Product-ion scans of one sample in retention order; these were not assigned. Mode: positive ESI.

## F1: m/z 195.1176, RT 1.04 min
99.062;5
107.051;60
108.050;5
118.925;10
121.079;8
134.925;6
135.044;100
136.049;7
136.085;8
136.930;12
137.072;7
137.094;7
138.942;10
138.964;5
154.077;10
155.970;6
171.025;7
174.984;6
175.052;9
176.925;7
187.939;7
192.950;4
195.118;7

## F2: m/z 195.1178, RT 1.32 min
80.048;5
82.933;4
105.072;10
107.048;46
118.941;8
119.051;9
135.043;100
136.044;11
152.912;7
154.071;6
161.956;7
162.081;7
168.960;7
169.123;8
173.007;6
181.107;8
182.913;8
183.911;16
186.941;14

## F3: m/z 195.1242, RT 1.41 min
76.924;6
82.062;8
82.932;6
91.053;4
100.992;9
107.048;20
108.052;6
135.045;100
136.050;14
136.951;3
137.053;6
138.966;10
154.942;16
163.020;4
168.930;5
170.912;7
174.879;6
174.977;6
176.934;6
177.955;8
186.927;6
188.928;6

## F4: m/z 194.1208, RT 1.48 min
102.031;6
106.951;7
107.048;68
119.016;7
135.044;100
136.047;10
136.950;7
137.001;3
149.045;6
150.912;5
154.932;4
155.953;6
158.921;7
160.906;5
184.932;5
188.925;10
189.038;3

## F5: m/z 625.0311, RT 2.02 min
331.954;2
393.969;4
413.977;3
455.990;3
475.996;3
477.991;6
540.005;15
541.012;3
558.017;5
622.029;100
623.030;17

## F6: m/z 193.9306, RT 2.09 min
79.055;5
87.865;9
90.901;5
105.040;5
107.049;27
108.051;7
113.939;5
116.932;3
118.920;5
133.927;3
135.045;100
136.044;4
136.932;14
141.971;8
149.108;5
149.940;4
150.918;4
176.900;4
179.972;5
183.909;3
186.932;4
191.944;4

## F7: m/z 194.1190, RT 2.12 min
78.040;9
83.084;10
83.943;11
95.050;11
107.049;78
108.054;11
111.937;20
122.072;9
125.988;10
132.965;9
135.043;100
136.047;16
136.932;10
141.971;30
149.057;5
149.082;6
160.907;9
164.976;7
167.920;12
168.927;20
169.137;9
177.910;11
180.910;9
188.923;13

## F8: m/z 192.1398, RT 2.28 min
90.901;8
91.053;4
103.048;4
105.070;13
107.049;35
108.959;4
121.966;7
122.096;3
126.966;4
131.068;4
132.002;3
132.045;3
133.022;4
133.064;4
133.957;2
135.005;2
135.044;100
136.928;3
140.975;3
141.965;2
144.906;3
147.960;2
162.903;3
163.887;3
175.922;3

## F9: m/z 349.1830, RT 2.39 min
80.947;13
90.975;11
111.055;10
125.002;9
135.006;9
149.009;9
167.045;11
172.101;12
178.898;14
183.000;10
183.049;17
192.064;8
195.075;14
199.016;10
200.007;15
202.915;9
210.899;10
212.145;12
214.905;10
222.938;12
227.136;10
228.066;13
240.993;11
243.092;10
261.894;9
263.000;8
265.855;12
292.731;11
297.835;14
301.049;9
307.803;13
313.947;11
325.152;13
326.106;12
331.067;10
349.188;100

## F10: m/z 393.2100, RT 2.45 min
84.963;9
85.086;12
110.096;7
143.883;6
157.019;8
171.034;8
172.954;8
178.942;7
184.859;8
188.076;7
203.058;8
206.936;7
210.019;8
213.002;10
220.841;7
228.030;10
234.966;10
244.967;13
250.868;5
251.099;10
256.051;7
260.052;9
284.930;6
288.888;9
308.968;6
313.270;8
322.847;10
328.954;9
335.165;8
335.880;7
345.227;7
375.164;6
393.212;100

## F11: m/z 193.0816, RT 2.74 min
84.957;5
94.030;6
95.046;5
107.049;19
107.957;3
111.966;4
118.921;6
125.069;5
128.953;5
131.930;3
131.950;3
131.976;5
132.968;5
133.105;6
134.067;4
134.889;5
135.045;100
136.049;19
137.098;7
141.969;3
152.942;3
156.982;5
157.016;3
161.892;4
163.075;7
164.007;4
172.960;7
177.105;5
178.049;4
178.907;5
188.974;5
191.071;4
193.085;5

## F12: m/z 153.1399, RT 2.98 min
79.054;23
82.932;10
82.979;6
86.061;6
94.078;8
97.991;7
98.083;15
100.943;6
109.031;5
113.905;5
115.941;15
118.924;10
121.993;7
125.106;8
127.074;8
133.021;9
136.931;5
153.139;100

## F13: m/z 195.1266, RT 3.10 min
84.956;6
107.049;66
113.912;6
119.967;7
120.052;8
124.113;12
128.936;8
129.020;5
134.919;7
135.044;100
136.045;9
137.052;7
153.068;7
160.914;8
162.924;8
162.999;8
164.042;5
167.123;10
170.918;9

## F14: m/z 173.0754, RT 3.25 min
84.959;26
86.095;9
88.984;9
90.903;100
92.901;20
97.994;10
99.005;10
105.069;16
108.915;7
126.969;10
131.929;20
132.961;10
145.086;4
148.119;13
149.945;12
150.019;8
163.088;7

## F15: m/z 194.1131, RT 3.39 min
84.961;8
99.988;4
105.060;6
107.049;64
118.945;11
127.007;6
132.994;6
134.068;7
135.044;100
136.049;18
138.938;6
142.079;4
147.118;8
148.988;7
149.108;5
152.954;8
167.916;6
168.924;5
171.965;8
172.944;3
173.888;9
174.091;4
183.961;5
186.928;5
188.928;8
192.099;5

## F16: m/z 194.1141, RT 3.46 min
84.959;11
85.945;5
90.905;6
98.036;4
105.070;7
106.996;7
107.049;57
108.052;6
116.998;5
135.045;100
136.052;8
140.969;7
150.974;6
156.980;7
170.915;6
183.040;4
183.905;8
188.918;5

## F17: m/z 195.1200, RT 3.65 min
84.959;21
91.055;21
96.936;10
98.060;8
105.000;7
107.048;90
113.940;22
116.934;11
125.005;10
131.925;8
135.043;100
136.050;10
143.966;7
146.984;8
147.990;8
151.958;7
151.976;7
154.969;7
168.920;6
169.072;10

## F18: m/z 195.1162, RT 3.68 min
84.959;7
86.977;6
91.053;7
92.899;4
95.010;6
98.060;8
98.989;5
101.951;7
105.003;7
107.049;84
108.053;7
113.911;11
115.961;6
122.048;7
126.077;7
130.980;9
133.078;8
134.063;16
135.044;100
136.041;6
137.003;6
137.047;7
150.872;6
160.913;8
170.914;4
171.048;9
175.956;9
183.911;7
185.884;10
195.115;13

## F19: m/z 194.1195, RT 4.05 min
82.978;7
98.985;6
105.068;9
107.049;31
108.921;9
113.908;5
115.005;7
116.945;7
118.922;6
119.083;8
119.943;7
125.962;4
130.963;9
135.042;100
136.046;8
136.926;6
137.051;6
162.897;5
165.143;10
166.091;9
167.934;6
169.137;10
172.952;12
176.979;8

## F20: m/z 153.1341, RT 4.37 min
82.066;53
84.958;71
92.026;58
92.900;39
97.988;37
98.085;87
100.938;55
111.089;52
118.065;68
118.922;63
118.946;44
129.023;45
135.032;100
141.028;66
150.971;35

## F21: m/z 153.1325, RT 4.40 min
81.059;65
96.081;55
97.082;60
97.933;52
97.992;60
98.058;79
99.092;44
111.091;56
113.989;100
122.094;55
123.091;65
127.005;94
150.897;68

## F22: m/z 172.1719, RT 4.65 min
88.910;10
88.979;11
90.903;100
92.904;32
96.936;9
97.007;32
97.066;15
100.944;10
108.913;5
110.975;8
113.938;10
134.075;15
149.937;23
165.005;10

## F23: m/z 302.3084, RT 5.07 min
92.903;6
100.970;5
102.091;10
106.086;12
114.915;6
142.074;7
144.046;8
146.019;8
173.866;7
177.025;7
184.905;9
194.904;8
198.992;7
199.964;12
202.949;6
204.875;10
208.120;7
212.860;8
213.862;12
216.030;9
216.853;6
219.895;9
236.927;9
237.832;6
239.914;7
245.844;9
245.893;5
248.914;9
257.882;8
274.951;8
286.897;6
286.959;6
297.040;6
302.306;100

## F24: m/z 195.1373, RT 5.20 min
84.958;13
107.049;60
108.050;5
124.111;6
135.007;4
135.044;100
135.089;5
136.051;6
137.132;4
140.113;7
149.060;5
151.030;4
151.061;12
151.081;9
167.959;9
169.051;3
169.136;7
174.975;3
177.132;7
178.924;5
188.927;4

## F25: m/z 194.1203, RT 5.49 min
83.951;8
84.957;4
88.074;5
95.053;10
105.069;8
106.073;5
107.049;98
108.933;6
109.074;6
116.970;9
117.932;9
121.024;9
122.041;8
125.038;6
133.017;4
134.929;9
135.044;100
136.920;5
149.096;10
154.073;6
160.910;9
170.961;7
178.915;5
182.216;4
182.928;10
186.886;8
186.930;9
194.123;12

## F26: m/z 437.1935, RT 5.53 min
170.008;10
170.947;12
174.968;10
192.991;7
196.969;9
198.969;9
200.031;9
230.936;7
246.995;7
248.897;7
250.821;9
260.034;13
270.920;6
281.146;14
295.201;7
295.931;12
297.165;13
313.202;10
314.852;5
316.811;10
338.304;7
347.188;9
373.849;9
379.167;9
392.986;8
396.273;8
405.257;12
406.958;9
415.828;8
437.197;100

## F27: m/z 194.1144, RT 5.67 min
77.036;5
82.932;6
84.960;6
87.018;8
89.036;4
92.902;4
95.050;13
107.048;50
109.927;7
113.078;5
116.998;5
121.030;10
133.968;5
135.043;100
135.091;4
136.047;11
139.058;7
140.956;5
148.967;5
154.965;5
163.063;5
174.903;7
186.967;5
188.972;4
194.116;15

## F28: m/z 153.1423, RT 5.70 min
83.938;43
96.067;65
96.080;100
98.085;87
100.942;68
112.923;43
128.019;70

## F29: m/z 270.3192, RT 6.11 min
118.962;10
123.080;14
131.972;18
133.102;15
136.962;14
138.931;16
138.965;9
163.096;16
166.987;10
169.093;13
175.987;17
182.003;17
184.205;13
186.223;100
186.935;11
187.221;17
198.146;17
201.083;22
203.043;13
204.858;8
212.903;10
213.136;14
226.867;15
254.246;14
255.107;12
266.874;13
268.229;13

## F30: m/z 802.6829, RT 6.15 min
132.987;8
172.952;5
184.074;100
185.076;11
204.913;6
218.016;7
228.953;7
243.934;6
259.847;7
312.278;6
313.046;8
333.832;9
373.019;9
382.860;8
383.010;6
401.882;5
420.836;5
426.754;6
431.161;6
449.809;8
465.346;5
465.910;8
510.774;6
520.516;5
538.521;21
562.122;9
568.193;7
571.066;8
605.096;6
608.684;8
626.917;7
644.017;10
704.032;8
706.958;9
708.930;5
766.364;8

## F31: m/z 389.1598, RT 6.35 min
91.056;11
115.958;6
132.958;10
132.987;9
147.016;15
170.941;9
177.088;5
211.024;37
212.021;11
219.022;9
220.016;7
223.059;8
229.034;62
230.039;8
232.028;10
247.047;100
249.047;8
255.074;8
264.266;7
287.054;55
288.060;5
288.976;15
292.852;9
305.066;36
311.079;13
323.082;14
324.079;22
325.079;11
329.285;6
342.066;10
386.339;6
387.293;7
387.316;9

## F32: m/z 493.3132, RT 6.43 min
83.008;6
113.057;4
133.023;3
142.060;4
157.087;3
159.012;3
163.936;3
172.004;5
180.110;3
183.049;4
183.099;3
192.932;3
196.920;3
200.104;3
209.116;4
215.091;4
233.092;4
245.114;3
257.027;3
295.150;4
301.005;4
306.146;4
309.065;3
321.171;4
322.753;4
330.171;3
343.096;3
351.237;3
357.208;3
372.827;4
374.793;5
381.184;3
456.926;3
476.215;4
491.301;3
493.316;100

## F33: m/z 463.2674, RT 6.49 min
83.058;8
111.042;6
112.991;10
140.067;5
167.021;7
172.030;10
184.030;7
184.076;9
184.879;7
196.028;9
208.042;9
208.065;6
215.087;8
226.020;7
236.055;4
238.105;8
240.048;5
260.010;9
264.848;5
299.060;6
315.188;6
315.219;9
344.170;5
353.140;6
365.166;4
377.226;7
379.212;4
384.193;6
385.819;8
386.814;5
394.297;5
405.265;9
422.289;16
460.807;8
461.260;6
463.266;100

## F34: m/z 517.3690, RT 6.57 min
90.975;9
137.066;8
175.111;7
179.921;6
184.895;11
198.071;7
201.925;11
208.930;10
220.958;12
228.045;9
246.854;5
258.914;6
267.121;10
272.934;7
274.125;11
299.073;6
440.167;7
481.171;7
501.145;6
515.352;7
515.387;9
517.374;100

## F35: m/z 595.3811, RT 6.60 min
120.002;6
128.079;8
144.039;5
163.153;6
184.073;8
184.890;23
197.057;6
200.958;7
216.200;6
242.847;8
249.116;7
253.877;7
258.053;6
270.305;8
271.148;6
278.931;6
295.215;5
312.330;7
333.138;7
390.763;6
407.236;6
409.022;6
416.929;6
444.722;6
459.152;5
471.246;7
501.127;5
505.155;8
534.000;7
552.248;5
574.118;6
574.420;12
575.335;6
580.501;6
593.381;6
595.385;100

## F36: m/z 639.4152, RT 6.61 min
105.127;100
178.176;52
184.888;31
213.002;41
216.057;23
271.892;36
280.269;45
283.019;25
285.820;18
327.308;22
341.268;29
343.212;45
345.249;51
387.930;25
390.915;29
414.790;43
414.841;22
423.027;28
438.084;43
449.988;45
452.841;31
463.052;38
465.276;28
473.282;36
500.019;20
511.111;18
516.065;41
539.519;23
580.267;30
621.256;26
624.315;24
625.663;43
635.433;35
636.385;60
637.092;20
637.363;34

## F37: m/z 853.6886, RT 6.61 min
86.100;9
90.975;7
115.966;8
117.962;7
119.956;9
138.945;11
146.968;7
168.065;7
182.131;9
184.072;16
204.086;27
264.266;13
292.300;9
323.214;6
344.229;7
366.146;7
371.269;7
497.335;8
517.426;7
533.255;7
592.577;9
610.586;9
633.995;8
670.613;56
671.626;34
672.625;32
674.813;6
713.014;7
792.600;17
793.581;9
794.605;100
795.612;44
796.613;15
851.556;24
851.649;11
853.678;45

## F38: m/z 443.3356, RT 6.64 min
79.055;4
90.977;6
154.033;7
178.986;6
184.075;15
193.119;10
220.056;4
220.998;5
225.938;5
247.092;4
247.950;3
254.958;6
259.004;7
264.010;5
265.280;7
268.129;5
274.115;5
285.820;7
312.180;5
332.293;4
339.339;5
341.009;5
385.166;4
398.243;5
399.312;6
420.331;7
441.300;8
443.330;100

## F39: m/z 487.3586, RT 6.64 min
85.011;6
104.111;11
107.088;6
107.965;8
195.139;4
222.906;4
230.975;4
235.129;5
236.928;3
236.988;5
256.262;5
264.273;5
279.868;6
283.261;5
284.262;5
296.253;5
301.137;5
303.014;4
311.300;7
316.954;3
320.140;5
323.881;5
344.223;3
407.186;6
408.761;4
421.824;6
425.306;8
444.355;5
455.282;3
477.776;4
484.288;5
485.338;8
487.360;100

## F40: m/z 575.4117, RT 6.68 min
86.096;2
119.091;1
182.894;2
209.077;2
237.110;2
238.927;2
259.119;2
262.256;1
277.971;2
304.842;2
306.053;2
346.789;2
363.063;3
372.002;1
398.218;2
404.791;2
427.048;2
438.257;2
451.274;1
501.207;3
528.206;2
528.882;1
540.109;2
557.901;2
572.253;1
573.404;4
573.460;2
575.411;100

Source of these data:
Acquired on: maXis
Study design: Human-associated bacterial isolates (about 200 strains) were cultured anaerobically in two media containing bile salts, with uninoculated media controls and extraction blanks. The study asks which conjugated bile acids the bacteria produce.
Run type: blank
Method: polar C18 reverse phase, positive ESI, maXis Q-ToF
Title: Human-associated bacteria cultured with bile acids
